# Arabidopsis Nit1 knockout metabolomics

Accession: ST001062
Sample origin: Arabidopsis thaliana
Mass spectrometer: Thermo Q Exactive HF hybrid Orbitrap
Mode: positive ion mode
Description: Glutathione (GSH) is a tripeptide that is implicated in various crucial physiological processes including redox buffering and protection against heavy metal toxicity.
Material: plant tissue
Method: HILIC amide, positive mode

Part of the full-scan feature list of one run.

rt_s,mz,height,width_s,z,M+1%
127,182.0814,8.6e5,5,-,-
127,86.0601,6.8e5,5,-,-
128,364.1970,3.1e6,5,1,16
128,292.1181,6.0e5,4,-,-
129,369.1912,3.9e6,5,1,22
129,323.0886,1.0e6,5,-,-
129,296.1707,6.1e5,5,-,-
129,392.0749,5.6e5,5,-,-
130,285.1335,1.1e6,5,1,20
131,123.0805,1.1e6,3,-,-
131,432.2596,8.4e5,6,1,33
132,425.1576,1.7e6,5,1,22
132,155.1543,1.6e6,3,-,-
132,167.1068,1.2e6,6,1,11
132,409.1835,7.1e5,4,-,-
132,123.0442,6.0e5,5,-,-
132,223.0538,5.3e6,3,1,9
132,387.2017,4.9e6,5,1,20
132,165.1276,4.2e6,5,1,10
132,342.1044,3.1e6,6,-,-
132,189.1275,3.0e6,5,1,14
132,285.0972,2.5e6,5,1,15
132,183.1382,2.3e6,5,1,11
132,107.0856,2.1e6,5,-,-
132,180.0868,2.1e6,6,-,-
132,147.1169,1.7e6,5,1,13
132,149.0962,1.3e6,5,1,14
132,330.1914,1.1e6,9,1,18
132,192.1054,1.0e6,3,-,-
132,127.0391,9.6e5,7,-,-
132,437.1212,9.4e5,4,1,25
132,350.1813,9.3e5,4,-,-
132,85.0285,9.2e5,6,-,-
132,205.0709,7.9e5,5,-,-
132,121.1013,7.2e5,8,-,-
132,323.0531,7.1e5,4,-,-
132,105.0700,6.5e5,6,-,-
132,97.0649,6.2e5,6,-,-
132,151.0755,5.9e5,4,-,-
132,401.1367,5.8e5,4,-,-
132,125.0962,5.7e5,8,-,-
132,205.0432,5.5e5,2,-,-
133,103.9556,2.2e6,4,-,-
133,121.9663,1.6e6,2,-,-
133,105.9538,8.3e5,4,-,-
133,214.1019,6.5e5,4,-,-
133,123.9645,5.9e5,4,-,-
134,133.1012,4.1e6,4,1,13
134,88.0758,3.9e6,26,-,-
134,561.1608,3.2e6,6,1,28
134,399.1516,2.7e6,4,1,18
134,137.0962,2.6e6,4,1,8
134,136.0619,2.4e6,4,-,-
134,118.0652,2.1e6,2,-,-
134,310.1322,2.1e6,5,-,-
134,404.1556,2.0e6,6,1,21
134,92.0370,1.6e6,3,-,-
134,323.0964,1.2e6,4,-,-
134,480.1590,1.1e6,7,-,-
134,243.0862,9.6e5,4,-,-
134,148.0792,8.5e5,6,-,-
134,207.1018,7.5e5,4,-,-
134,596.1980,6.5e5,4,-,-
134,280.1394,6.4e5,5,-,-
134,153.0911,6.2e5,8,-,-
134,366.2127,6.0e5,6,-,-
134,135.0805,5.7e5,6,-,-
134,149.1326,5.6e5,5,-,-
135,102.0551,4.2e6,7,-,-
135,282.1550,8.6e5,5,-,-
135,253.0644,8.1e5,4,-,-
135,339.1192,5.8e5,6,-,-
137,224.0767,4.4e6,31,1,6
137,188.1283,3.5e6,32,-,-
137,359.1704,3.3e6,4,1,19
137,400.1067,3.2e6,5,1,17
137,252.0725,2.1e6,3,1,11
137,366.1187,1.5e6,5,1,19
137,269.1021,1.1e6,5,-,-
137,319.1502,1.0e6,5,1,17
137,155.0604,9.8e5,6,-,-
137,385.1861,9.5e5,7,-,-
137,197.1174,7.7e5,5,-,-
137,438.0624,7.6e5,4,-,-
137,227.1279,7.5e5,4,-,-
137,189.0397,7.5e5,32,-,-
137,286.1288,7.1e5,5,-,-
137,131.0526,4.1e6,3,-,-
137,118.0652,2.2e6,7,-,-
137,171.1381,9.6e5,5,-,-
137,171.1210,6.4e5,31,-,-
137,266.1600,6.1e5,5,-,-
137,128.0707,5.5e5,11,-,-
138,214.0802,6.7e5,7,-,-
138,167.1544,8.1e5,3,-,-
138,214.1017,6.6e5,3,-,-
138,77.0390,5.5e5,16,-,-
138,350.2177,4.8e6,5,1,18
139,242.0872,2.3e6,47,-,-
139,84.0445,1.1e6,36,-,-
